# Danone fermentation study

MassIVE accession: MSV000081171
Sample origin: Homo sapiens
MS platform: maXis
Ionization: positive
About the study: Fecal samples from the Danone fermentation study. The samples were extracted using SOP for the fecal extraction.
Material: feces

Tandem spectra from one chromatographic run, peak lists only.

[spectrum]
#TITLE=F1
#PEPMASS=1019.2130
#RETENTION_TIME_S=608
m/z=87.0394 abundance=5; m/z=99.0799 abundance=7; m/z=990.1929 abundance=7; m/z=1015.2065 abundance=13
m/z=1015.7026 abundance=9; m/z=1016.2200 abundance=18; m/z=1016.7296 abundance=17; m/z=1017.2175 abundance=9
m/z=1017.6862 abundance=56; m/z=1019.2033 abundance=100

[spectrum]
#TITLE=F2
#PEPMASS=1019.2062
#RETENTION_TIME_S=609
m/z=175.1320 abundance=5; m/z=989.6697 abundance=4; m/z=990.1840 abundance=6; m/z=1015.1815 abundance=9
m/z=1015.7136 abundance=18; m/z=1016.2275 abundance=30; m/z=1016.7433 abundance=16; m/z=1017.2294 abundance=16
m/z=1017.6988 abundance=73; m/z=1019.2047 abundance=100

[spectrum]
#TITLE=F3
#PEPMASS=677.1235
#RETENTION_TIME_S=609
m/z=81.0312 abundance=4; m/z=117.0913 abundance=4; m/z=337.1038 abundance=42; m/z=338.1037 abundance=7
m/z=339.1082 abundance=5; m/z=365.1345 abundance=100; m/z=366.1383 abundance=14; m/z=675.4698 abundance=6
m/z=677.1169 abundance=10

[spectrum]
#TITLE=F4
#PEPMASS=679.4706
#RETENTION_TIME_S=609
m/z=99.0784 abundance=4; m/z=247.1612 abundance=6; m/z=337.1034 abundance=59; m/z=338.1058 abundance=13
m/z=365.1359 abundance=100; m/z=366.1383 abundance=31; m/z=676.7855 abundance=10; m/z=677.1226 abundance=14
m/z=677.4115 abundance=19; m/z=677.7890 abundance=5

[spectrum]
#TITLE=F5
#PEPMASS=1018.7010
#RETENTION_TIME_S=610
m/z=233.1727 abundance=5; m/z=796.5400 abundance=3; m/z=930.6255 abundance=4; m/z=995.1658 abundance=5
m/z=1015.2182 abundance=5; m/z=1015.6987 abundance=9; m/z=1016.2230 abundance=17; m/z=1016.5455 abundance=3
m/z=1016.7311 abundance=14; m/z=1018.7043 abundance=100

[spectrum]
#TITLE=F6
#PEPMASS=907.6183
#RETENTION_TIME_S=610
m/z=215.1621 abundance=7; m/z=337.1046 abundance=7; m/z=856.0975 abundance=8; m/z=885.1138 abundance=7
m/z=903.6198 abundance=14; m/z=904.6349 abundance=17; m/z=905.1430 abundance=39; m/z=905.6415 abundance=24
m/z=905.7200 abundance=10; m/z=907.6177 abundance=100

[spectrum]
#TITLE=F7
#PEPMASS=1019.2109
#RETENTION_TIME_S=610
m/z=87.0439 abundance=5; m/z=117.0914 abundance=3; m/z=995.1901 abundance=3; m/z=1015.2056 abundance=9
m/z=1015.7139 abundance=19; m/z=1016.2286 abundance=20; m/z=1016.7339 abundance=27; m/z=1017.2314 abundance=13
m/z=1017.6874 abundance=69; m/z=1019.2126 abundance=100

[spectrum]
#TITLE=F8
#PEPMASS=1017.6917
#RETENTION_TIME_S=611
m/z=87.0431 abundance=7; m/z=99.0788 abundance=6; m/z=213.1151 abundance=5; m/z=563.3941 abundance=5
m/z=622.4215 abundance=6; m/z=994.6937 abundance=5; m/z=1015.1335 abundance=5; m/z=1015.2088 abundance=25
m/z=1015.7042 abundance=19; m/z=1017.6870 abundance=100

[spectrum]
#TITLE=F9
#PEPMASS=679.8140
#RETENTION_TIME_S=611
m/z=87.0436 abundance=5; m/z=117.0908 abundance=4; m/z=337.1043 abundance=50; m/z=338.1086 abundance=11
m/z=365.1358 abundance=100; m/z=366.1366 abundance=26; m/z=467.8086 abundance=4; m/z=676.7861 abundance=14
m/z=677.1204 abundance=12; m/z=677.4083 abundance=18

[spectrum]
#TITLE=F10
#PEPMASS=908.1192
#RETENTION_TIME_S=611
m/z=157.1244 abundance=6; m/z=215.1620 abundance=6; m/z=365.1280 abundance=5; m/z=496.2651 abundance=5
m/z=885.1089 abundance=9; m/z=904.6256 abundance=7; m/z=905.1591 abundance=19; m/z=905.6393 abundance=44
m/z=906.1482 abundance=18; m/z=908.1224 abundance=100

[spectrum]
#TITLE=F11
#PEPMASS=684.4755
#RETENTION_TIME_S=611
m/z=117.0900 abundance=100; m/z=175.1320 abundance=44; m/z=215.1454 abundance=58; m/z=244.1661 abundance=54
m/z=366.1367 abundance=50; m/z=389.2571 abundance=47; m/z=563.3799 abundance=45; m/z=621.4138 abundance=49
m/z=679.4631 abundance=63; m/z=680.1437 abundance=44

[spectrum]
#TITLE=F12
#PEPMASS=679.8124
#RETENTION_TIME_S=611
m/z=99.0815 abundance=5; m/z=117.0900 abundance=6; m/z=337.1059 abundance=51; m/z=338.1096 abundance=6
m/z=365.1367 abundance=100; m/z=366.1396 abundance=15; m/z=676.7878 abundance=10; m/z=677.1271 abundance=12
m/z=677.4105 abundance=17; m/z=677.4627 abundance=12

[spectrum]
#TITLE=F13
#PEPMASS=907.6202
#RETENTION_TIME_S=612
m/z=545.3857 abundance=6; m/z=748.5063 abundance=6; m/z=884.6159 abundance=15; m/z=903.1277 abundance=7
m/z=903.7208 abundance=8; m/z=904.1349 abundance=7; m/z=904.6255 abundance=9; m/z=905.1462 abundance=18
m/z=905.6353 abundance=29; m/z=907.6234 abundance=100

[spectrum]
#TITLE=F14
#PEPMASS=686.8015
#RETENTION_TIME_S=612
m/z=87.0435 abundance=4; m/z=117.0902 abundance=6; m/z=215.1425 abundance=3; m/z=244.1677 abundance=4
m/z=305.8701 abundance=3; m/z=679.4659 abundance=3; m/z=684.4725 abundance=5; m/z=684.8165 abundance=3
m/z=685.1492 abundance=7; m/z=686.8016 abundance=100

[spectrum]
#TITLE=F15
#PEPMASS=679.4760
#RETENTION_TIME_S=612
m/z=117.0904 abundance=9; m/z=337.1033 abundance=52; m/z=338.1101 abundance=9; m/z=365.1345 abundance=100
m/z=366.1403 abundance=21; m/z=409.2717 abundance=6; m/z=676.7939 abundance=16; m/z=677.1240 abundance=8
m/z=677.4113 abundance=13; m/z=677.4506 abundance=11

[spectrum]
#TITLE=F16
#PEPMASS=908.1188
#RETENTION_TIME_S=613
m/z=884.6212 abundance=11; m/z=885.1155 abundance=10; m/z=885.6084 abundance=5; m/z=903.6070 abundance=5
m/z=903.6574 abundance=5; m/z=904.6214 abundance=6; m/z=905.1352 abundance=20; m/z=905.6407 abundance=27
m/z=906.1247 abundance=11; m/z=908.1153 abundance=100

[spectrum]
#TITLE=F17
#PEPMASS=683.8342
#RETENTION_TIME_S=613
m/z=81.0307 abundance=94; m/z=87.0438 abundance=91; m/z=99.0796 abundance=81; m/z=117.0907 abundance=86
m/z=186.1228 abundance=87; m/z=365.1372 abundance=100; m/z=366.1392 abundance=95; m/z=409.2683 abundance=86
m/z=447.2953 abundance=79; m/z=679.4631 abundance=90

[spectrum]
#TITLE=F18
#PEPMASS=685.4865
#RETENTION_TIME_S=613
m/z=87.0437 abundance=74; m/z=117.0898 abundance=100; m/z=175.1327 abundance=46; m/z=273.1879 abundance=37
m/z=389.2480 abundance=48; m/z=447.2885 abundance=36; m/z=467.3050 abundance=41; m/z=505.3356 abundance=52
m/z=621.4184 abundance=53; m/z=679.4635 abundance=91

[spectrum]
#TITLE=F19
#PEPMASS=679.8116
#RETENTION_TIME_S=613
m/z=87.0440 abundance=7; m/z=117.0887 abundance=8; m/z=337.1046 abundance=37; m/z=338.1056 abundance=8
m/z=365.1358 abundance=100; m/z=366.1407 abundance=21; m/z=389.2540 abundance=6; m/z=676.7873 abundance=8
m/z=677.1182 abundance=8; m/z=677.4072 abundance=21

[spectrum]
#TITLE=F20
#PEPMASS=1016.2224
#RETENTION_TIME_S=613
m/z=87.0431 abundance=42; m/z=679.4625 abundance=21; m/z=795.5438 abundance=19; m/z=911.6199 abundance=15
m/z=994.6767 abundance=23; m/z=995.1775 abundance=36; m/z=995.6753 abundance=30; m/z=1013.2291 abundance=20
m/z=1014.2612 abundance=15; m/z=1016.2335 abundance=100

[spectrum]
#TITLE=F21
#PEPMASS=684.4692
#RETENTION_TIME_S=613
m/z=81.0300 abundance=68; m/z=87.0444 abundance=82; m/z=117.0910 abundance=85; m/z=175.1339 abundance=75
m/z=247.8276 abundance=91; m/z=267.1760 abundance=91; m/z=505.3342 abundance=72; m/z=563.3749 abundance=85
m/z=679.4639 abundance=100; m/z=684.4648 abundance=60

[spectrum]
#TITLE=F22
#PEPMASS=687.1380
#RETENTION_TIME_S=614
m/z=81.0298 abundance=3; m/z=87.0436 abundance=5; m/z=117.0901 abundance=3; m/z=621.4188 abundance=3
m/z=679.4717 abundance=3; m/z=684.4670 abundance=3; m/z=684.8043 abundance=3; m/z=685.1552 abundance=6
m/z=685.4366 abundance=69; m/z=687.1383 abundance=100

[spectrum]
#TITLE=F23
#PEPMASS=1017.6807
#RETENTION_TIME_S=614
m/z=87.0437 abundance=8; m/z=563.3798 abundance=5; m/z=621.4210 abundance=5; m/z=911.6382 abundance=6
m/z=994.6895 abundance=8; m/z=995.1810 abundance=11; m/z=1013.7441 abundance=5; m/z=1015.2042 abundance=17
m/z=1015.7090 abundance=19; m/z=1017.6834 abundance=100

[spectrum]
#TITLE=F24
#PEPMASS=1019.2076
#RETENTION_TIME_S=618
m/z=679.4626 abundance=2; m/z=737.4965 abundance=2; m/z=995.1849 abundance=2; m/z=1015.2036 abundance=6
m/z=1015.7026 abundance=7; m/z=1016.2194 abundance=16; m/z=1016.7288 abundance=17; m/z=1017.2319 abundance=10
m/z=1017.6801 abundance=24; m/z=1019.2068 abundance=100

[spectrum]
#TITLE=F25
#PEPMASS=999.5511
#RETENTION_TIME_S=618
m/z=337.1043 abundance=100; m/z=338.1084 abundance=18; m/z=685.4356 abundance=17; m/z=686.4412 abundance=9

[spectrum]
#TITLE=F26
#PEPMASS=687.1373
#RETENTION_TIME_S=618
m/z=117.0906 abundance=3; m/z=679.4664 abundance=3; m/z=685.1480 abundance=4; m/z=685.4359 abundance=100
m/z=687.1373 abundance=95

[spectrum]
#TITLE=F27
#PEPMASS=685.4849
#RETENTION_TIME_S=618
m/z=117.0906 abundance=58; m/z=267.1769 abundance=51; m/z=389.2520 abundance=66; m/z=438.2886 abundance=71
m/z=447.2948 abundance=84; m/z=467.3084 abundance=88; m/z=505.3348 abundance=55; m/z=563.3771 abundance=55
m/z=621.4233 abundance=72; m/z=679.4627 abundance=100

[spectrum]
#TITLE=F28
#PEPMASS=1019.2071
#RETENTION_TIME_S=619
m/z=621.4196 abundance=3; m/z=679.4600 abundance=3; m/z=737.5018 abundance=3; m/z=1015.2161 abundance=4
m/z=1015.7110 abundance=3; m/z=1016.2317 abundance=12; m/z=1016.7296 abundance=13; m/z=1017.2391 abundance=8
m/z=1017.6841 abundance=16; m/z=1019.2097 abundance=100

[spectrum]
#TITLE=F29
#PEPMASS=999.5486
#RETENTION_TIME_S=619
m/z=337.1048 abundance=100; m/z=338.1075 abundance=20; m/z=685.4400 abundance=17; m/z=686.4445 abundance=10
m/z=999.5614 abundance=3

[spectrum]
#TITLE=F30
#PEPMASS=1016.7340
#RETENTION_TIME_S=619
m/z=87.0443 abundance=20; m/z=99.0791 abundance=16; m/z=621.4180 abundance=23; m/z=679.4611 abundance=29
m/z=737.5062 abundance=21; m/z=795.5452 abundance=23; m/z=853.5837 abundance=22; m/z=995.1807 abundance=17
m/z=1015.2054 abundance=33; m/z=1016.7325 abundance=100

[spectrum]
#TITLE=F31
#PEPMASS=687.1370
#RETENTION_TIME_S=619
m/z=99.0795 abundance=2; m/z=117.0902 abundance=3; m/z=186.1225 abundance=2; m/z=247.8318 abundance=2
m/z=267.1780 abundance=4; m/z=447.2890 abundance=2; m/z=679.4625 abundance=3; m/z=685.1519 abundance=5
m/z=685.4359 abundance=66; m/z=687.1369 abundance=100

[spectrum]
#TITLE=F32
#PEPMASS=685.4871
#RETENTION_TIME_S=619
m/z=117.0908 abundance=72; m/z=175.1313 abundance=46; m/z=247.8322 abundance=57; m/z=438.2937 abundance=55
m/z=447.2968 abundance=69; m/z=467.3082 abundance=60; m/z=505.3399 abundance=62; m/z=563.3738 abundance=66
m/z=621.4097 abundance=47; m/z=679.4603 abundance=100

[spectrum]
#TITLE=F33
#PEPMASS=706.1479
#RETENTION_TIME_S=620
m/z=87.0441 abundance=5; m/z=365.1346 abundance=100; m/z=366.1376 abundance=17; m/z=686.8028 abundance=17
m/z=687.1346 abundance=26; m/z=687.4727 abundance=14; m/z=687.8087 abundance=6; m/z=704.1567 abundance=6
m/z=704.4972 abundance=11; m/z=706.1449 abundance=46

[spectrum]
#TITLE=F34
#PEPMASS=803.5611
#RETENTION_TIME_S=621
m/z=81.0308 abundance=22; m/z=87.0412 abundance=15; m/z=117.0928 abundance=9; m/z=418.2927 abundance=10
m/z=687.1552 abundance=9; m/z=800.5519 abundance=10; m/z=801.2286 abundance=17; m/z=801.5617 abundance=20
m/z=801.8951 abundance=11; m/z=803.5542 abundance=100

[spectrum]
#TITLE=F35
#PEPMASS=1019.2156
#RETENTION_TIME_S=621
m/z=563.3771 abundance=2; m/z=621.4196 abundance=2; m/z=737.5082 abundance=3; m/z=1015.1992 abundance=2
m/z=1015.7009 abundance=2; m/z=1016.2269 abundance=12; m/z=1016.7315 abundance=14; m/z=1017.2269 abundance=9
m/z=1017.6887 abundance=12; m/z=1019.2069 abundance=100

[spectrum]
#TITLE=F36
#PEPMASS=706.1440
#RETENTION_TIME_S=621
m/z=87.0449 abundance=8; m/z=365.1338 abundance=100; m/z=366.1394 abundance=25; m/z=686.8044 abundance=28
m/z=687.1402 abundance=47; m/z=687.4658 abundance=23; m/z=703.8259 abundance=8; m/z=704.1398 abundance=7
m/z=704.4791 abundance=13; m/z=706.1487 abundance=62

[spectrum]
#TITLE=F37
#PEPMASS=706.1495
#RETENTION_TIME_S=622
m/z=115.0757 abundance=5; m/z=175.1309 abundance=7; m/z=365.1351 abundance=100; m/z=366.1393 abundance=20
m/z=686.8019 abundance=22; m/z=687.1349 abundance=28; m/z=687.4680 abundance=17; m/z=704.1493 abundance=9
m/z=704.4814 abundance=14; m/z=706.1489 abundance=66

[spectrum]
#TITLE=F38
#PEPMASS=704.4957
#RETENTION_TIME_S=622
m/z=87.0418 abundance=10; m/z=117.0894 abundance=7; m/z=118.0955 abundance=6; m/z=175.1331 abundance=7
m/z=365.1357 abundance=100; m/z=366.1431 abundance=23; m/z=686.8036 abundance=13; m/z=687.1370 abundance=9
m/z=701.5305 abundance=9; m/z=704.4985 abundance=11

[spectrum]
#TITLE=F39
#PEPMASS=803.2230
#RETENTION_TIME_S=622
m/z=87.0436 abundance=7; m/z=186.1229 abundance=8; m/z=233.1702 abundance=7; m/z=244.1642 abundance=9
m/z=363.9097 abundance=7; m/z=409.2680 abundance=8; m/z=799.5629 abundance=12; m/z=801.2238 abundance=9
m/z=801.5686 abundance=24; m/z=803.2203 abundance=100

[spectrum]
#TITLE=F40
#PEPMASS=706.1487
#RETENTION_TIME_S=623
m/z=87.0434 abundance=9; m/z=365.1347 abundance=99; m/z=366.1403 abundance=21; m/z=686.8032 abundance=19
m/z=687.1390 abundance=22; m/z=687.4685 abundance=10; m/z=703.8275 abundance=10; m/z=704.1479 abundance=9
m/z=704.4848 abundance=22; m/z=706.1472 abundance=100

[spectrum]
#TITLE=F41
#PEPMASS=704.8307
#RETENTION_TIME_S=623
m/z=81.0321 abundance=8; m/z=87.0439 abundance=14; m/z=117.0909 abundance=10; m/z=305.8771 abundance=7
m/z=365.1352 abundance=100; m/z=366.1417 abundance=19; m/z=686.8047 abundance=12; m/z=687.1417 abundance=20
m/z=687.4724 abundance=8; m/z=704.8273 abundance=8

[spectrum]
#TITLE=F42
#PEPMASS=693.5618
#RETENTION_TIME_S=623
m/z=87.0437 abundance=24; m/z=157.1039 abundance=17; m/z=203.1288 abundance=13; m/z=233.1681 abundance=14
m/z=255.1566 abundance=12; m/z=258.1646 abundance=14; m/z=277.1747 abundance=12; m/z=691.4626 abundance=78
m/z=691.8016 abundance=23; m/z=693.5667 abundance=100

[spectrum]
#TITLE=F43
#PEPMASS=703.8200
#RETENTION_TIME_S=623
m/z=87.0447 abundance=13; m/z=117.0908 abundance=14; m/z=157.1216 abundance=11; m/z=186.1223 abundance=11
m/z=365.1380 abundance=100; m/z=366.1422 abundance=19; m/z=687.1257 abundance=12; m/z=700.4740 abundance=12
m/z=701.5295 abundance=12; m/z=703.8160 abundance=34

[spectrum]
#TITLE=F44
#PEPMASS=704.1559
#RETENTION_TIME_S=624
m/z=87.0450 abundance=7; m/z=101.0954 abundance=8; m/z=117.0919 abundance=16; m/z=258.1671 abundance=7
m/z=325.2206 abundance=8; m/z=365.1340 abundance=100; m/z=366.1410 abundance=11; m/z=700.4899 abundance=7
m/z=702.5184 abundance=6; m/z=704.1539 abundance=16

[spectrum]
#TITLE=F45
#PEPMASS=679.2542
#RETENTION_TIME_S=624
m/z=337.1045 abundance=48; m/z=338.1081 abundance=11; m/z=365.1352 abundance=100; m/z=366.1377 abundance=18
m/z=389.2488 abundance=5; m/z=438.2885 abundance=6; m/z=495.2654 abundance=5; m/z=663.4540 abundance=7
m/z=676.4517 abundance=6; m/z=677.4099 abundance=19

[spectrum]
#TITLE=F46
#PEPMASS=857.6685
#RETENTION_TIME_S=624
m/z=157.1249 abundance=8; m/z=283.2605 abundance=10; m/z=309.2819 abundance=9; m/z=802.8964 abundance=11
m/z=803.2277 abundance=13; m/z=854.5734 abundance=7; m/z=854.7110 abundance=9; m/z=854.7748 abundance=7
m/z=855.6360 abundance=10; m/z=857.6722 abundance=100

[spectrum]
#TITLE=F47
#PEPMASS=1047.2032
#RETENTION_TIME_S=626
m/z=87.0446 abundance=10; m/z=203.1333 abundance=4; m/z=307.2628 abundance=5; m/z=679.4622 abundance=4
m/z=1019.2167 abundance=6; m/z=1024.2059 abundance=5; m/z=1044.2433 abundance=15; m/z=1044.7332 abundance=23
m/z=1045.2361 abundance=16; m/z=1047.2100 abundance=100

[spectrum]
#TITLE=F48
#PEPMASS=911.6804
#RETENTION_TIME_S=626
m/z=309.2826 abundance=10; m/z=365.1378 abundance=6; m/z=597.4177 abundance=7; m/z=907.6131 abundance=11
m/z=907.7014 abundance=8; m/z=908.1107 abundance=7; m/z=908.6139 abundance=6; m/z=908.6443 abundance=8
m/z=909.5700 abundance=45; m/z=911.6764 abundance=100

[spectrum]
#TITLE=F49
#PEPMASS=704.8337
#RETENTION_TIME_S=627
m/z=87.0436 abundance=25; m/z=117.0896 abundance=12; m/z=247.8301 abundance=11; m/z=267.1796 abundance=27
m/z=325.2178 abundance=11; m/z=365.1369 abundance=100; m/z=389.2519 abundance=14; m/z=409.2598 abundance=12
m/z=702.5048 abundance=11; m/z=704.8266 abundance=45

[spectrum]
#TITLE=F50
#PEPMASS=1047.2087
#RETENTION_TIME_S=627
m/z=87.0424 abundance=4; m/z=117.0917 abundance=3; m/z=447.3038 abundance=3; m/z=795.5548 abundance=3
m/z=1023.6929 abundance=3; m/z=1024.2098 abundance=6; m/z=1044.2278 abundance=26; m/z=1044.7268 abundance=15
m/z=1045.2344 abundance=16; m/z=1047.2101 abundance=100

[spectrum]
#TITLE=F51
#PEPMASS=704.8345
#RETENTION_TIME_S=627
m/z=87.0435 abundance=40; m/z=99.0786 abundance=16; m/z=305.8732 abundance=16; m/z=325.2268 abundance=12
m/z=365.1364 abundance=100; m/z=366.1385 abundance=27; m/z=467.3081 abundance=24; m/z=702.5148 abundance=12
m/z=702.8427 abundance=14; m/z=704.8364 abundance=33

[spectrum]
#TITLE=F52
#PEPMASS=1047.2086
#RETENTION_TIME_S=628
m/z=87.0440 abundance=3; m/z=145.0829 abundance=3; m/z=203.1266 abundance=3; m/z=287.1894 abundance=3
m/z=1023.7242 abundance=4; m/z=1024.7028 abundance=4; m/z=1044.2401 abundance=18; m/z=1044.7384 abundance=18
m/z=1045.2429 abundance=16; m/z=1047.2123 abundance=100

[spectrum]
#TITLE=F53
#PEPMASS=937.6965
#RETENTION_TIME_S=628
m/z=235.1699 abundance=7; m/z=281.2471 abundance=6; m/z=283.2675 abundance=5; m/z=913.6322 abundance=7
m/z=914.6359 abundance=6; m/z=934.1724 abundance=14; m/z=934.6572 abundance=18; m/z=935.6695 abundance=8
m/z=935.8914 abundance=5; m/z=937.6944 abundance=100

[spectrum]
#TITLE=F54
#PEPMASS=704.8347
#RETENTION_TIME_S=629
m/z=81.0311 abundance=21; m/z=87.0435 abundance=50; m/z=99.0802 abundance=34; m/z=117.0902 abundance=51
m/z=215.1439 abundance=23; m/z=305.8721 abundance=33; m/z=306.2029 abundance=23; m/z=365.1389 abundance=100
m/z=496.3315 abundance=28; m/z=704.8331 abundance=92

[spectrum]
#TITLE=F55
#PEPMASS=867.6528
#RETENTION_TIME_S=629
m/z=255.2327 abundance=6; m/z=559.5148 abundance=30; m/z=560.5214 abundance=7; m/z=582.4224 abundance=5
m/z=850.0746 abundance=5; m/z=863.5752 abundance=8; m/z=864.5789 abundance=10; m/z=865.0994 abundance=11
m/z=865.5824 abundance=7; m/z=867.6580 abundance=100

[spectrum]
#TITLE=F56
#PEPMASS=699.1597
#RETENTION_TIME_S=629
m/z=81.0322 abundance=75; m/z=87.0450 abundance=83; m/z=99.0790 abundance=53; m/z=117.0900 abundance=89
m/z=267.1782 abundance=51; m/z=438.2889 abundance=64; m/z=447.2895 abundance=52; m/z=559.5231 abundance=56
m/z=563.3770 abundance=56; m/z=696.4752 abundance=100

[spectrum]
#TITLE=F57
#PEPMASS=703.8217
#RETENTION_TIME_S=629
m/z=81.0312 abundance=58; m/z=87.0429 abundance=30; m/z=117.0904 abundance=68; m/z=175.1350 abundance=29
m/z=200.1261 abundance=39; m/z=305.8709 abundance=44; m/z=365.1359 abundance=100; m/z=447.2941 abundance=34
m/z=679.4699 abundance=37; m/z=703.8220 abundance=55

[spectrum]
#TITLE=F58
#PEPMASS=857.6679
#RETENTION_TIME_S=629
m/z=283.2655 abundance=5; m/z=284.2689 abundance=5; m/z=802.8802 abundance=8; m/z=803.2073 abundance=5
m/z=803.5597 abundance=6; m/z=804.2330 abundance=5; m/z=853.5826 abundance=6; m/z=853.6362 abundance=6
m/z=855.6467 abundance=7; m/z=857.6748 abundance=100

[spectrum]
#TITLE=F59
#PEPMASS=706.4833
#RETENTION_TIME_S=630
m/z=87.0446 abundance=3; m/z=117.0904 abundance=3; m/z=175.1312 abundance=4; m/z=365.1354 abundance=14
m/z=447.2948 abundance=3; m/z=703.8170 abundance=5; m/z=704.1521 abundance=6; m/z=704.4967 abundance=9
m/z=704.8304 abundance=9; m/z=706.4852 abundance=100

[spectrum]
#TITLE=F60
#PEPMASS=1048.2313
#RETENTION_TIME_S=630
m/z=87.0444 abundance=3; m/z=1023.6970 abundance=3; m/z=1024.2029 abundance=4; m/z=1044.2316 abundance=7
m/z=1044.7234 abundance=13; m/z=1045.2316 abundance=13; m/z=1045.7529 abundance=14; m/z=1046.2434 abundance=10
m/z=1046.7076 abundance=54; m/z=1048.2255 abundance=100

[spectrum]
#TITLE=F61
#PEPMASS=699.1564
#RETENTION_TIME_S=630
m/z=87.0439 abundance=52; m/z=117.0928 abundance=60; m/z=175.1323 abundance=76; m/z=186.1246 abundance=90
m/z=247.8279 abundance=71; m/z=438.2845 abundance=67; m/z=679.4678 abundance=59; m/z=695.4746 abundance=53
m/z=696.4696 abundance=100; m/z=696.8132 abundance=52

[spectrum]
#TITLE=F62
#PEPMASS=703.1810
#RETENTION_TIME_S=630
m/z=87.0436 abundance=56; m/z=117.0909 abundance=85; m/z=247.8281 abundance=40; m/z=306.2043 abundance=35
m/z=365.1367 abundance=100; m/z=438.2864 abundance=41; m/z=447.2917 abundance=48; m/z=621.4149 abundance=49
m/z=679.4615 abundance=36; m/z=699.9650 abundance=32

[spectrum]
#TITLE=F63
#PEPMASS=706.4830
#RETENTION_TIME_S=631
m/z=117.0893 abundance=4; m/z=175.1320 abundance=3; m/z=305.8704 abundance=3; m/z=365.1351 abundance=11
m/z=679.4620 abundance=3; m/z=703.8077 abundance=3; m/z=704.1528 abundance=5; m/z=704.4880 abundance=6
m/z=704.8303 abundance=7; m/z=706.4822 abundance=100

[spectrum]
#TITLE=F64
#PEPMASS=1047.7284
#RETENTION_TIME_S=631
m/z=87.0450 abundance=4; m/z=117.0876 abundance=3; m/z=679.4567 abundance=3; m/z=795.5495 abundance=3
m/z=1024.6980 abundance=3; m/z=1044.2119 abundance=10; m/z=1044.7201 abundance=9; m/z=1045.2428 abundance=13
m/z=1045.7501 abundance=13; m/z=1047.7239 abundance=100

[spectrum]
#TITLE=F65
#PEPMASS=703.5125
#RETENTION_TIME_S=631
m/z=87.0422 abundance=64; m/z=99.0783 abundance=47; m/z=117.0901 abundance=62; m/z=267.1737 abundance=43
m/z=305.8715 abundance=42; m/z=325.2164 abundance=42; m/z=365.1334 abundance=100; m/z=409.2706 abundance=49
m/z=438.2884 abundance=42; m/z=679.4579 abundance=59

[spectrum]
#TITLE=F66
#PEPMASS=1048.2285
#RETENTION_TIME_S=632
m/z=795.5345 abundance=3; m/z=911.6472 abundance=2; m/z=1023.7083 abundance=4; m/z=1044.2168 abundance=6
m/z=1044.7399 abundance=8; m/z=1045.2441 abundance=11; m/z=1045.7527 abundance=13; m/z=1046.2529 abundance=9
m/z=1046.7058 abundance=33; m/z=1048.2295 abundance=100

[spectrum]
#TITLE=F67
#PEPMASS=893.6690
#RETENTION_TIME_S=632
m/z=175.1302 abundance=6; m/z=203.1322 abundance=5; m/z=229.1324 abundance=3; m/z=281.2482 abundance=4
m/z=283.2666 abundance=6; m/z=613.4040 abundance=4; m/z=706.8179 abundance=5; m/z=891.6281 abundance=5
m/z=891.6693 abundance=4; m/z=893.6694 abundance=100

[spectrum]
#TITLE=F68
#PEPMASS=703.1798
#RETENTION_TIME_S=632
m/z=117.0905 abundance=100; m/z=175.1310 abundance=63; m/z=247.8290 abundance=65; m/z=365.1359 abundance=97
m/z=380.2441 abundance=77; m/z=409.2683 abundance=82; m/z=438.2891 abundance=69; m/z=447.2896 abundance=78
m/z=621.4180 abundance=77; m/z=679.4590 abundance=62

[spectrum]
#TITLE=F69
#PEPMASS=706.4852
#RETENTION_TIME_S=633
m/z=99.0820 abundance=3; m/z=117.0904 abundance=3; m/z=267.1758 abundance=2; m/z=286.8602 abundance=2
m/z=365.1363 abundance=9; m/z=496.3296 abundance=2; m/z=679.4597 abundance=3; m/z=704.4990 abundance=6
m/z=704.8340 abundance=7; m/z=706.4861 abundance=100

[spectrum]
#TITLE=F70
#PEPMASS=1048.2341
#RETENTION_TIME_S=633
m/z=563.3803 abundance=3; m/z=679.4615 abundance=2; m/z=853.5873 abundance=2; m/z=1024.2120 abundance=4
m/z=1044.7272 abundance=6; m/z=1045.2531 abundance=11; m/z=1045.7628 abundance=11; m/z=1046.2516 abundance=11
m/z=1046.7085 abundance=26; m/z=1048.2327 abundance=100

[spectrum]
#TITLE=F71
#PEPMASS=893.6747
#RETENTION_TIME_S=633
m/z=229.1362 abundance=6; m/z=283.2627 abundance=8; m/z=309.2776 abundance=6; m/z=310.2785 abundance=5
m/z=611.3875 abundance=5; m/z=889.7328 abundance=8; m/z=890.6454 abundance=5; m/z=890.7074 abundance=5
m/z=891.7111 abundance=5; m/z=893.6740 abundance=100

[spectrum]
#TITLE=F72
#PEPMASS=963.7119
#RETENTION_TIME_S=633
m/z=309.2834 abundance=5; m/z=706.1534 abundance=5; m/z=959.6428 abundance=26; m/z=959.7709 abundance=8
m/z=960.1426 abundance=30; m/z=960.6534 abundance=28; m/z=961.1570 abundance=21; m/z=961.6489 abundance=4
m/z=961.7167 abundance=5; m/z=963.7128 abundance=100

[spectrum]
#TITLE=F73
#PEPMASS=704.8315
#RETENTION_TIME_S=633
m/z=87.0453 abundance=34; m/z=117.0897 abundance=60; m/z=175.1336 abundance=36; m/z=186.1243 abundance=36
m/z=365.1354 abundance=96; m/z=447.2918 abundance=35; m/z=467.3064 abundance=34; m/z=563.3720 abundance=35
m/z=621.4154 abundance=38; m/z=704.8338 abundance=100

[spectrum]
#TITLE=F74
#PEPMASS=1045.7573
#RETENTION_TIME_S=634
m/z=117.0911 abundance=25; m/z=447.2897 abundance=23; m/z=505.3378 abundance=19; m/z=563.3812 abundance=23
m/z=621.4166 abundance=22; m/z=795.5452 abundance=19; m/z=796.5477 abundance=28; m/z=853.5870 abundance=28
m/z=1044.2350 abundance=34; m/z=1045.7538 abundance=100

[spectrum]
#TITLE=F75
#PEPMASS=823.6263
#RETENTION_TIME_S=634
m/z=87.0464 abundance=9; m/z=803.2152 abundance=13; m/z=803.5558 abundance=17; m/z=820.2289 abundance=25
m/z=820.5598 abundance=24; m/z=820.8948 abundance=20; m/z=821.0403 abundance=18; m/z=821.5466 abundance=69
m/z=821.8861 abundance=97; m/z=823.6245 abundance=100

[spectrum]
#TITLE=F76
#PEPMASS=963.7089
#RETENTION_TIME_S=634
m/z=466.9757 abundance=5; m/z=706.1548 abundance=7; m/z=937.9970 abundance=6; m/z=959.6342 abundance=33
m/z=959.7529 abundance=5; m/z=960.1462 abundance=26; m/z=960.6534 abundance=33; m/z=961.1615 abundance=8
m/z=961.6791 abundance=8; m/z=963.7064 abundance=100

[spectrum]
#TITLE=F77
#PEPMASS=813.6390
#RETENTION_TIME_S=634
m/z=87.0438 abundance=4; m/z=117.0911 abundance=4; m/z=258.1628 abundance=6; m/z=284.2635 abundance=6
m/z=706.1635 abundance=5; m/z=809.6755 abundance=5; m/z=810.8983 abundance=5; m/z=811.5989 abundance=4
m/z=811.6336 abundance=5; m/z=813.6411 abundance=100

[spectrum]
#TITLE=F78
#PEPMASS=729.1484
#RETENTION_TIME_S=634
m/z=685.4318 abundance=89; m/z=686.4352 abundance=41; m/z=706.1495 abundance=74; m/z=706.4864 abundance=100
m/z=706.8185 abundance=60; m/z=707.1543 abundance=31; m/z=725.4824 abundance=29; m/z=725.5856 abundance=37
m/z=725.8259 abundance=29; m/z=727.4734 abundance=68

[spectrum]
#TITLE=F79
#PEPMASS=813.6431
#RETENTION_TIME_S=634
m/z=87.0440 abundance=5; m/z=255.2376 abundance=5; m/z=283.2690 abundance=6; m/z=749.5649 abundance=4
m/z=810.5541 abundance=5; m/z=810.5984 abundance=4; m/z=810.6953 abundance=7; m/z=811.0361 abundance=4
m/z=811.6198 abundance=5; m/z=813.6417 abundance=100

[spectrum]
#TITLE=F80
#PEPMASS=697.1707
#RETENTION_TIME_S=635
m/z=117.0903 abundance=64; m/z=175.1334 abundance=46; m/z=186.1274 abundance=37; m/z=233.1725 abundance=53
m/z=247.8332 abundance=43; m/z=248.1636 abundance=39; m/z=267.1792 abundance=50; m/z=409.2691 abundance=47
m/z=438.2874 abundance=100; m/z=447.2950 abundance=59

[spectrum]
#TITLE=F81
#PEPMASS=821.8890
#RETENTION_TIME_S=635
m/z=87.0428 abundance=8; m/z=101.0725 abundance=7; m/z=203.1298 abundance=7; m/z=763.8289 abundance=8
m/z=803.2007 abundance=7; m/z=803.5656 abundance=8; m/z=819.6259 abundance=8; m/z=819.9045 abundance=22
m/z=820.2361 abundance=32; m/z=821.8856 abundance=100

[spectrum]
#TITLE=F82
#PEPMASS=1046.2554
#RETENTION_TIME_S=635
m/z=389.2542 abundance=24; m/z=563.3746 abundance=34; m/z=621.4291 abundance=31; m/z=679.4608 abundance=27
m/z=737.5107 abundance=36; m/z=795.5446 abundance=30; m/z=854.5859 abundance=23; m/z=1044.2327 abundance=26
m/z=1044.7327 abundance=31; m/z=1046.2529 abundance=100

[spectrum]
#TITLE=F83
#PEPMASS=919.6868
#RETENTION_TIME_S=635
m/z=101.0721 abundance=5; m/z=309.2782 abundance=7; m/z=706.1526 abundance=5; m/z=821.8850 abundance=5
m/z=915.7502 abundance=5; m/z=916.9719 abundance=4; m/z=917.3083 abundance=7; m/z=917.6656 abundance=6
m/z=917.9877 abundance=5; m/z=919.6830 abundance=100

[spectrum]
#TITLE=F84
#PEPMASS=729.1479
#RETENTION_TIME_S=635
m/z=685.4381 abundance=61; m/z=686.4471 abundance=37; m/z=706.1520 abundance=100; m/z=706.4857 abundance=84
m/z=706.8141 abundance=32; m/z=725.4969 abundance=52; m/z=725.5939 abundance=26; m/z=725.8418 abundance=23
m/z=726.5945 abundance=25; m/z=727.4719 abundance=60

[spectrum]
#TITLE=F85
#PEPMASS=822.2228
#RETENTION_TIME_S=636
m/z=87.0444 abundance=27; m/z=706.1406 abundance=11; m/z=706.4828 abundance=10; m/z=803.5562 abundance=9
m/z=818.5776 abundance=12; m/z=819.6815 abundance=9; m/z=819.9061 abundance=22; m/z=820.2341 abundance=38
m/z=820.5701 abundance=48; m/z=822.2226 abundance=100

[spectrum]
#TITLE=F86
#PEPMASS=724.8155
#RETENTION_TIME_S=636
m/z=87.0435 abundance=21; m/z=685.4382 abundance=100; m/z=686.4396 abundance=23; m/z=704.9714 abundance=11
m/z=706.1504 abundance=43; m/z=706.4885 abundance=58; m/z=706.8232 abundance=20; m/z=707.1639 abundance=14
m/z=722.5127 abundance=14; m/z=724.8210 abundance=62

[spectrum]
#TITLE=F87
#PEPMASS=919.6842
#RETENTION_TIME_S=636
m/z=309.2842 abundance=3; m/z=706.1497 abundance=4; m/z=861.9302 abundance=3; m/z=915.7205 abundance=4
m/z=916.6344 abundance=5; m/z=916.7399 abundance=5; m/z=916.9635 abundance=4; m/z=917.3057 abundance=4
m/z=917.9700 abundance=4; m/z=919.6787 abundance=100

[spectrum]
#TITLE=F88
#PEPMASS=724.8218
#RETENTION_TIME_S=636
m/z=87.0439 abundance=31; m/z=685.4377 abundance=100; m/z=686.4352 abundance=63; m/z=706.1433 abundance=40
m/z=706.4772 abundance=59; m/z=706.8196 abundance=46; m/z=707.1487 abundance=24; m/z=721.5019 abundance=20
m/z=723.1614 abundance=28; m/z=724.8228 abundance=88

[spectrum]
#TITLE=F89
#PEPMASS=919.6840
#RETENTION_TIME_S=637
m/z=307.2646 abundance=3; m/z=310.2725 abundance=3; m/z=565.9655 abundance=3; m/z=706.1524 abundance=2
m/z=915.7066 abundance=4; m/z=916.6400 abundance=5; m/z=917.3070 abundance=5; m/z=917.6185 abundance=3
m/z=917.9941 abundance=3; m/z=919.6837 abundance=100

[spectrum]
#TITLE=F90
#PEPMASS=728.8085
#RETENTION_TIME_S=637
m/z=685.4354 abundance=76; m/z=706.1470 abundance=61; m/z=706.4821 abundance=92; m/z=706.8199 abundance=50
m/z=725.1529 abundance=100; m/z=725.4919 abundance=89; m/z=725.5890 abundance=31; m/z=725.8251 abundance=55
m/z=726.1624 abundance=36; m/z=726.5914 abundance=38

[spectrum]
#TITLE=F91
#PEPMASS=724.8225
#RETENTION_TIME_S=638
m/z=87.0434 abundance=9; m/z=200.1217 abundance=6; m/z=685.4382 abundance=32; m/z=686.4443 abundance=21
m/z=706.1563 abundance=29; m/z=706.4846 abundance=35; m/z=706.8257 abundance=28; m/z=722.4978 abundance=6
m/z=723.1614 abundance=15; m/z=724.8173 abundance=100

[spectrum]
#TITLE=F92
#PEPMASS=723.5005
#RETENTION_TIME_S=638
m/z=87.0444 abundance=48; m/z=203.1264 abundance=15; m/z=283.2682 abundance=15; m/z=685.4376 abundance=100
m/z=686.4450 abundance=20; m/z=706.1528 abundance=24; m/z=706.4797 abundance=18; m/z=719.9888 abundance=13
m/z=721.4966 abundance=33; m/z=723.5066 abundance=42

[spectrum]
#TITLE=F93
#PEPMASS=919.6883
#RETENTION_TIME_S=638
m/z=789.9966 abundance=7; m/z=915.6504 abundance=9; m/z=915.7116 abundance=12; m/z=916.6279 abundance=8
m/z=916.7414 abundance=11; m/z=916.9619 abundance=5; m/z=917.3048 abundance=7; m/z=917.6577 abundance=8
m/z=917.9960 abundance=5; m/z=919.6890 abundance=100

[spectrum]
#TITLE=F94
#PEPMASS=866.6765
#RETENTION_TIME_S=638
m/z=309.2758 abundance=9; m/z=337.1015 abundance=8; m/z=582.4172 abundance=9; m/z=706.4730 abundance=9
m/z=765.5046 abundance=11; m/z=861.9471 abundance=9; m/z=863.5828 abundance=25; m/z=864.6039 abundance=14
m/z=865.1254 abundance=10; m/z=866.6720 abundance=100

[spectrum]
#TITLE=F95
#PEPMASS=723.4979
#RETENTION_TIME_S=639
m/z=87.0438 abundance=60; m/z=685.4390 abundance=100; m/z=686.4389 abundance=37; m/z=706.1463 abundance=36
m/z=706.4903 abundance=29; m/z=720.4630 abundance=24; m/z=720.5946 abundance=31; m/z=720.6323 abundance=23
m/z=721.5051 abundance=74; m/z=723.5026 abundance=78

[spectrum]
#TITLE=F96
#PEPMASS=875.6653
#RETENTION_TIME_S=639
m/z=87.0426 abundance=6; m/z=309.2798 abundance=14; m/z=559.5162 abundance=14; m/z=560.5272 abundance=7
m/z=821.5635 abundance=9; m/z=872.5854 abundance=35; m/z=873.0725 abundance=45; m/z=873.6042 abundance=18
m/z=874.1029 abundance=13; m/z=875.6630 abundance=100

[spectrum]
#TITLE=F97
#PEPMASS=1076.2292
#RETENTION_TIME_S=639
m/z=87.0446 abundance=14; m/z=1047.7236 abundance=20; m/z=1048.2183 abundance=8; m/z=1048.7319 abundance=6
m/z=1052.7220 abundance=8; m/z=1053.2295 abundance=13; m/z=1073.2524 abundance=11; m/z=1073.7594 abundance=32
m/z=1074.2329 abundance=10; m/z=1076.2347 abundance=100

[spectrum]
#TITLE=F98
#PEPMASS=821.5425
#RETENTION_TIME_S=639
m/z=81.0304 abundance=24; m/z=87.0415 abundance=28; m/z=394.7426 abundance=13; m/z=706.4766 abundance=17
m/z=706.8145 abundance=13; m/z=803.2147 abundance=15; m/z=806.5600 abundance=14; m/z=819.5893 abundance=19
m/z=819.9026 abundance=28; m/z=821.5471 abundance=100

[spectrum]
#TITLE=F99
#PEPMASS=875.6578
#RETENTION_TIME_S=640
m/z=87.0449 abundance=5; m/z=559.5191 abundance=7; m/z=821.8707 abundance=3; m/z=871.7164 abundance=6
m/z=872.5753 abundance=22; m/z=872.6844 abundance=3; m/z=873.0806 abundance=14; m/z=873.5972 abundance=21
m/z=874.1138 abundance=11; m/z=875.6577 abundance=100

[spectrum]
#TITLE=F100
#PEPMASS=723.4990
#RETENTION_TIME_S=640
m/z=87.0426 abundance=31; m/z=117.0912 abundance=30; m/z=203.1295 abundance=15; m/z=283.2659 abundance=17
m/z=685.4352 abundance=100; m/z=706.1510 abundance=20; m/z=706.4950 abundance=39; m/z=720.6312 abundance=18
m/z=721.5170 abundance=25; m/z=723.4988 abundance=65
